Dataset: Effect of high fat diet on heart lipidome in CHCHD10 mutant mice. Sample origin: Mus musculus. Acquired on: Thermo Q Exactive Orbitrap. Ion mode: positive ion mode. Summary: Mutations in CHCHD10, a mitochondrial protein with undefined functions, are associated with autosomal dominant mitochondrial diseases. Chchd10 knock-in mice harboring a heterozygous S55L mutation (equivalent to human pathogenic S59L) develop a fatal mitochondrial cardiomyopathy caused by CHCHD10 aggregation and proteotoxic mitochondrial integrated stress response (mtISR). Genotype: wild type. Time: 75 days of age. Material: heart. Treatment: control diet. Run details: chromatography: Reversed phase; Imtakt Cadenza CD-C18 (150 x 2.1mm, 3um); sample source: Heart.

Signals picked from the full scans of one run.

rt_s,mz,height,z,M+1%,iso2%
370,1018.629,1.7e6,2,82,-
370,762.977,7.9e5,2,92,-
370,602.275,2.8e5,-,-,-
370,459.246,2.8e5,-,-,-
372,515.312,1.8e6,2,54,-
372,580.292,1.3e6,-,-,-
372,770.963,7.0e5,-,-,-
373,452.372,1.6e6,-,-,-
373,586.307,1.5e6,-,-,-
373,530.322,1.4e6,-,-,-
373,1098.628,1.0e6,1,72,-
373,603.298,9.5e5,-,-,-
373,651.443,7.4e5,-,-,-
374,470.383,4.2e6,1,30,-
375,594.374,1.2e6,1,31,-
375,1023.725,1.0e6,-,-,-
375,600.466,8.4e5,-,-,-
375,1063.688,5.7e5,-,-,-
376,807.570,1.2e6,-,-,-
376,550.350,6.6e5,-,-,-
376,613.351,3.9e5,-,-,-
377,1079.771,3.8e6,1,68,29
377,1056.783,1.7e6,-,-,-
377,346.333,1.4e6,-,-,-
377,1015.742,5.7e5,-,-,-
377,489.358,5.6e5,-,-,-
377,544.849,4.3e5,-,-,-
379,1043.701,6.0e6,1,69,22
379,1072.727,5.8e6,1,55,22
379,1049.735,1.1e6,-,-,-
379,511.386,1.1e6,-,-,-
379,527.385,1.0e6,-,-,-
379,566.347,7.2e5,-,-,-
379,1088.701,6.9e5,1,88,-
379,512.389,6.2e5,-,-,-
379,636.357,5.5e5,-,-,-
379,1008.698,5.3e5,-,-,-
379,1078.764,4.6e5,-,-,-
379,620.391,4.2e5,-,-,-
380,1065.683,2.2e6,1,60,18
380,504.343,1.1e6,-,-,-
380,286.310,9.9e5,-,-,-
380,556.440,8.6e5,-,-,-
380,619.367,7.6e5,-,-,-
380,339.288,5.1e5,-,-,-
380,1071.721,3.6e5,-,-,-
381,982.683,1.2e6,1,44,-
381,612.323,5.9e5,-,-,-
382,997.620,1.4e6,1,52,-
382,975.639,1.2e6,1,74,24
382,1004.664,1.1e6,1,58,-
382,371.101,6.4e5,-,-,-
382,463.130,5.9e5,1,48,-
382,629.315,5.8e5,-,-,-
382,445.120,4.7e5,-,-,-
382,971.606,4.5e5,-,-,-
382,1026.647,4.2e5,1,64,-
382,606.375,4.0e5,-,-,-
382,482.323,2.9e5,-,-,-
382,297.082,2.8e5,-,-,-
382,355.241,2.8e5,-,-,-
383,476.274,5.1e6,1,24,-
383,907.576,1.2e6,1,42,15
383,436.281,1.1e6,1,42,-
383,313.273,8.9e5,1,26,-
383,929.558,7.8e5,1,45,-
383,492.248,7.3e5,1,26,-
383,598.385,6.3e5,1,26,-
383,507.286,5.6e5,-,-,-
383,480.157,4.6e5,1,33,-
383,949.623,3.9e5,1,58,-
384,498.256,1.3e6,-,-,-
384,830.567,4.7e5,-,-,-
384,760.582,4.2e5,-,-,-
384,496.399,4.2e5,1,34,-
384,514.230,3.5e5,-,-,-
384,951.540,3.2e5,-,-,-
384,558.318,3.0e5,-,-,-
386,806.568,1.6e6,-,-,-
386,621.332,9.5e5,1,40,-
386,782.568,9.3e5,1,41,-
386,512.415,8.3e5,1,25,-
386,686.504,4.0e5,-,-,-
386,608.390,3.6e5,1,32,-
387,564.365,1.0e6,1,34,-
388,415.389,2.0e6,1,30,-
388,940.636,8.7e5,1,71,-
388,309.326,5.3e5,1,21,-
388,962.618,4.8e5,1,55,-
388,284.331,3.2e5,-,-,-
389,392.313,2.3e6,1,23,-
389,531.315,1.8e6,1,30,-
389,408.287,1.7e6,1,24,6
389,666.433,1.2e6,1,34,-
389,622.407,6.6e5,1,33,-
389,354.336,5.7e5,1,32,-
389,412.377,3.9e5,1,41,-
389,547.290,3.4e5,-,-,-
389,688.414,3.4e5,1,36,-
389,593.287,3.2e5,-,-,-
389,1039.639,3.1e5,-,-,-
390,973.695,4.8e6,1,52,15
390,538.349,2.8e6,1,34,-
390,995.677,1.9e6,1,57,19
390,469.341,1.4e6,1,29,-
390,540.366,1.0e6,1,31,-
390,319.299,8.4e5,1,28,-
390,1030.680,7.5e5,1,63,19
390,508.327,7.3e5,-,-,-
390,1017.656,6.7e5,1,60,-
390,1008.698,6.6e5,1,56,-
390,1037.724,4.1e5,1,55,-
390,414.368,4.1e5,-,-,-
390,746.561,3.5e5,1,31,-
390,1015.743,3.4e5,1,68,-
390,994.672,3.2e5,-,-,-
391,336.325,5.2e6,1,21,4
391,486.345,5.1e6,-,-,-
391,966.651,4.5e6,1,48,17
391,525.308,2.5e6,-,-,-
391,988.632,1.9e6,1,58,13
391,376.318,1.5e6,1,28,-
391,346.333,1.3e6,1,24,-
391,399.394,7.6e5,1,22,-
391,392.293,7.4e5,1,35,-
391,972.690,5.5e5,-,-,-
391,1023.636,3.2e5,-,-,-
391,586.327,3.1e5,1,35,-
393,518.265,1.4e6,1,26,-
393,959.607,1.3e6,1,56,14
393,462.297,8.4e5,1,32,-
393,468.389,8.0e5,1,28,-
393,339.289,7.6e5,1,24,-
393,1010.613,6.8e5,1,48,-
393,981.586,5.0e5,1,80,21
393,642.477,4.6e5,1,35,-
393,965.646,3.7e5,-,-,-
393,648.422,3.5e5,1,32,-
394,524.272,9.8e5,1,25,-
394,532.336,3.5e5,1,33,-
395,502.326,4.6e6,1,30,5
395,518.300,1.8e6,1,27,5
395,1087.678,7.7e5,1,50,24
395,438.378,4.4e5,-,-,-
395,702.535,3.8e5,1,43,-
396,341.304,2.0e6,1,23,-
396,1109.660,9.4e5,1,57,20
396,1102.613,7.6e5,1,61,20
396,1080.634,6.7e5,1,69,-
396,598.452,4.4e5,-,-,-
397,623.316,4.9e6,1,29,7
397,536.370,8.8e5,1,26,-
397,742.500,5.1e5,1,44,-
397,639.288,4.9e5,1,35,16
397,403.284,4.2e5,1,28,-
397,565.313,4.1e5,1,53,-
397,646.390,3.7e5,-,-,-
397,312.362,3.4e5,-,-,-
398,714.467,1.4e6,1,46,12
398,645.298,1.1e6,1,27,9
398,636.423,4.3e5,1,46,-
400,424.362,5.0e5,1,24,-
400,1061.562,3.5e5,-,-,-
400,735.397,3.4e5,1,44,-
401,526.313,2.5e6,1,29,5
401,710.393,1.8e6,1,39,8
401,695.357,9.5e5,-,-,-
401,792.410,5.1e5,1,49,-
401,658.509,4.4e5,1,44,-
401,878.583,3.0e5,1,55,-
402,697.360,5.7e6,1,41,11
402,724.409,5.4e6,1,44,9
402,681.342,2.8e6,-,-,-
402,426.357,2.5e6,1,30,4
402,806.568,2.2e6,1,59,27
402,700.313,2.0e6,1,38,10
402,696.380,1.8e6,-,-,-
402,335.294,1.6e6,1,26,-
402,782.567,1.3e6,1,43,22
402,397.378,1.0e6,1,27,-
402,830.569,6.8e5,1,55,-
402,834.600,6.6e5,1,49,-
402,548.294,6.2e5,1,23,-
402,810.599,5.9e5,1,45,-
402,758.568,5.7e5,1,45,-
402,680.347,5.6e5,-,-,-
402,760.582,5.5e5,1,49,-
402,581.242,4.8e5,1,47,-
402,786.599,4.5e5,-,-,-
402,453.441,4.3e5,1,29,-
402,678.331,4.1e5,1,33,-
402,832.581,4.0e5,-,-,-
402,788.614,3.9e5,-,-,-
403,374.302,1.6e6,1,26,-
403,390.276,4.6e5,-,-,-
403,554.425,3.7e5,1,35,-
404,506.360,4.8e6,1,29,5
404,358.367,3.4e6,1,24,3
404,487.320,3.3e5,1,30,-
405,425.266,9.3e5,1,28,-
